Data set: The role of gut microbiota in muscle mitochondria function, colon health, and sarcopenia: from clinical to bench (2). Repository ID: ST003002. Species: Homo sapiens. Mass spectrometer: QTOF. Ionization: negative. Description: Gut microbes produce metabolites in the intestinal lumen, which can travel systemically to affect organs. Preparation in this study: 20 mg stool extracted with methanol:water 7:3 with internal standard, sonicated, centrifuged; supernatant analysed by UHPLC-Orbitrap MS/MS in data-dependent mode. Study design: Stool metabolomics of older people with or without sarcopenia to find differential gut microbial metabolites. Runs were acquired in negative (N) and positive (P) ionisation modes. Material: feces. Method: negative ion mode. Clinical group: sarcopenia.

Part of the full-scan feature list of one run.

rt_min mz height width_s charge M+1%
1.47 159.066 1.3e4 4 1 7
1.50 266.089 1.5e3 6 - -
1.54 215.887 2.6e3 5 1 13
1.55 251.863 1.4e3 5 - -
1.55 253.861 1.2e3 6 - -
1.58 283.068 1.4e3 8 - -
1.64 189.957 1.6e3 79 - -
1.64 221.850 2.6e3 30 - -
1.67 249.978 1.8e3 91 - -
1.72 293.873 1.2e3 4 - -
1.73 131.035 1.1e4 5 1 8
1.73 87.045 6.0e3 5 - -
1.73 255.899 1.4e3 4 - -
1.74 291.876 1.2e3 4 - -
1.81 164.072 9.2e4 3 1 6
1.81 147.046 4.1e3 4 1 9
1.82 143.071 4.6e3 4 1 10
1.83 122.894 1.2e3 76 - -
1.86 165.042 3.8e3 4 - -
1.88 241.083 4.6e3 3 1 12
1.88 277.059 2.5e3 3 - -
1.88 365.947 1.9e3 3 - -
1.88 403.921 1.3e3 3 - -
1.88 401.923 1.3e3 3 - -
1.89 117.056 1.3e3 4 - -
1.91 141.868 4.2e3 76 - -
1.94 143.865 2.7e3 76 - -
2.01 478.172 1.3e3 4 1 30
2.03 158.082 1.7e3 4 - -
2.03 131.035 5.3e3 4 - -
2.03 87.045 3.0e3 4 - -
2.05 218.103 3.4e4 3 1 6
2.05 306.991 1.7e3 3 - -
2.05 378.943 1.3e3 3 - -
2.06 146.082 2.0e3 3 - -
2.06 342.968 1.7e3 3 - -
2.18 229.155 2.4e3 4 - -
2.23 253.119 1.9e4 3 1 11
2.28 160.041 1.8e3 3 1 21
2.31 254.067 1.5e3 3 - -
2.32 184.062 2.1e3 3 - -
2.32 141.056 1.4e3 5 - -
2.33 195.052 4.1e3 3 - -
2.36 208.113 5.6e3 3 1 13
2.38 203.082 5.7e3 3 1 16
2.41 145.051 1.1e4 3 1 8
2.41 101.061 1.9e3 3 - -
2.41 351.130 1.8e3 3 1 20
2.41 83.051 1.4e3 3 - -
2.42 131.071 2.2e3 5 - -
2.43 198.033 3.6e3 3 1 12
2.46 269.067 1.9e3 3 - -
2.49 239.093 1.4e3 3 - -
2.53 143.071 1.8e3 7 - -
2.53 144.045 1.7e3 4 - -
2.54 188.036 1.2e3 4 - -
2.55 121.029 5.8e3 3 - -
2.55 327.859 1.6e3 3 - -
2.56 291.900 2.4e3 3 - -
2.56 325.861 1.5e3 3 - -
2.56 293.896 1.3e3 3 - -
2.56 165.020 1.3e3 3 - -
2.56 137.025 1.2e3 6 - -
2.57 123.045 2.7e4 4 1 6
2.57 129.056 1.5e3 6 - -
2.57 225.077 1.1e4 3 1 9
2.57 163.076 4.9e3 3 1 10
2.57 101.025 3.6e3 3 - -
2.57 207.066 3.2e3 3 1 13
2.57 349.941 2.3e3 3 - -
2.57 261.054 2.2e3 3 - -
2.57 451.160 2.1e3 2 - -
2.58 385.917 2.5e3 2 - -
2.58 387.914 2.0e3 3 - -
2.58 351.938 1.4e3 3 - -
2.60 189.077 1.4e3 3 - -
2.62 183.030 1.7e3 7 - -
2.62 301.165 1.3e3 3 - -
2.69 325.006 1.4e3 3 - -
2.70 157.087 1.1e4 3 1 8
2.75 178.054 1.8e3 3 - -
2.76 225.076 2.9e3 2 - -
2.76 223.061 2.3e3 3 - -
2.78 515.246 1.5e3 3 - -
2.79 137.061 1.2e4 3 1 8
2.79 181.050 9.8e3 3 1 10
2.79 343.889 1.7e3 3 - -
2.79 341.892 1.6e3 3 - -
2.79 161.082 1.4e3 3 - -
2.80 226.035 1.4e3 3 - -
2.81 315.144 7.0e3 3 1 17
2.81 378.140 2.0e3 3 - -
2.81 351.120 1.4e3 3 - -
2.85 293.150 4.7e3 3 1 13
2.85 356.145 2.4e3 3 1 20
2.87 355.045 1.4e3 8 1 21
2.90 504.176 1.5e3 4 1 27
3.03 183.083 8.0e4 3 1 7
3.03 139.092 5.5e3 3 1 9
3.03 137.025 2.8e3 4 - -
